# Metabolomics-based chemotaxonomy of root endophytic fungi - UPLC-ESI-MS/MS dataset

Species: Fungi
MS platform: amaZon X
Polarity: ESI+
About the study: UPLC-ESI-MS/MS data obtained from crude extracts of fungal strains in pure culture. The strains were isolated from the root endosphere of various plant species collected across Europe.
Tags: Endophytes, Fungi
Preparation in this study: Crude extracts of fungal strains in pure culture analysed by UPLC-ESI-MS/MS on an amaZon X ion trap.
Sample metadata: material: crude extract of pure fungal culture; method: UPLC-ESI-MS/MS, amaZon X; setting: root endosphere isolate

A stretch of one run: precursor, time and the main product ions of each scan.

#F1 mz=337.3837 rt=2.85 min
mass/charge	relative abundance
115.0768	4
143.0782	21
189.0520	70
190.0284	10
203.0966	3
205.0863	100
206.1152	16
221.0612	12
231.0759	23
232.0940	5
249.0628	28
250.0957	4
267.0472	81
268.0522	14
290.1141	3

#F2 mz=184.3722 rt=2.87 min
mass/charge	relative abundance
107.1040	6
109.1109	6
121.1157	5
123.0863	7
124.0512	8
128.0881	37
141.0622	3
142.0889	100
143.0893	5
149.1290	14
165.0283	5
165.9993	5
167.1102	9

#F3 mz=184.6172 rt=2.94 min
mass/charge	relative abundance
107.1238	9
111.1370	5
124.0886	3
125.0279	4
128.0759	24
129.0986	3
142.0828	100
143.1112	4
149.1375	12
165.0525	3
167.1058	11

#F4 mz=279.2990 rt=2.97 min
mass/charge	relative abundance
138.0844	22
148.8394	17
162.0054	18
181.0859	39
185.0020	19
186.0217	58
200.8866	23
204.8236	19
207.8978	29
215.1444	29
219.0074	100
220.0209	31
234.8257	18
237.0323	28
245.1692	39
250.9462	69
260.0954	64
261.0911	75
262.0287	39
265.8984	29
270.1064	22
270.7095	20

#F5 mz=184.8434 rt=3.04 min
mass/charge	relative abundance
124.1629	7
128.0849	41
142.0829	100
143.0720	15
159.9483	3
165.0562	4
167.0921	10

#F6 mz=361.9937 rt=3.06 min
mass/charge	relative abundance
326.0831	26
327.1069	5
342.0534	100
343.0348	28
344.0592	56
345.0949	10

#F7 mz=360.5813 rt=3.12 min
mass/charge	relative abundance
326.1114	4
341.2820	11
342.0490	100
343.0625	24
344.0614	14

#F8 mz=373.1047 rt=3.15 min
mass/charge	relative abundance
132.9869	31
216.0351	45
239.9284	33
257.9132	26
262.0409	43
270.0321	22
281.8275	25
292.1281	29
301.9999	22
327.0255	36
327.9583	61
332.3036	30
333.8343	23
339.1317	22
340.1270	37
343.0100	33
346.2372	24
353.1379	21
354.0379	84
355.0585	100
355.8801	22
356.1670	29

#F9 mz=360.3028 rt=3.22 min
mass/charge	relative abundance
199.0659	3
207.0196	5
242.0854	4
269.0444	13
269.9670	4
289.0521	5
300.0386	4
301.0698	3
313.0091	3
315.1444	3
323.1613	4
341.2313	27
342.0496	100
343.0079	15
343.1628	5
349.9664	8
355.9622	4

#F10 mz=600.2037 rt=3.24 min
mass/charge	relative abundance
383.1132	5
418.1342	4
419.1498	7
420.0789	100
421.0440	23
553.9025	5
555.0358	30
555.4192	17
555.8910	23

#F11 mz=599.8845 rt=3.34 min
mass/charge	relative abundance
293.1349	3
366.0486	3
383.1050	12
417.9942	3
418.9821	7
419.3618	3
420.0384	100
421.0080	26
552.0358	4
553.0140	5
554.2355	6
554.9717	25
555.3472	14
555.8427	14
556.0626	4

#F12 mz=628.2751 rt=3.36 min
mass/charge	relative abundance
384.9643	15
412.0370	20
412.9545	6
427.9852	26
429.0032	19
430.0010	100
431.0266	35
432.0577	10
444.2319	6
445.9361	9
447.0261	36
447.4040	6
453.0714	9
517.9906	6
565.0463	7
573.9412	9
581.8997	7
591.7926	8
592.0206	6
608.9901	9
609.9348	39
610.9343	10
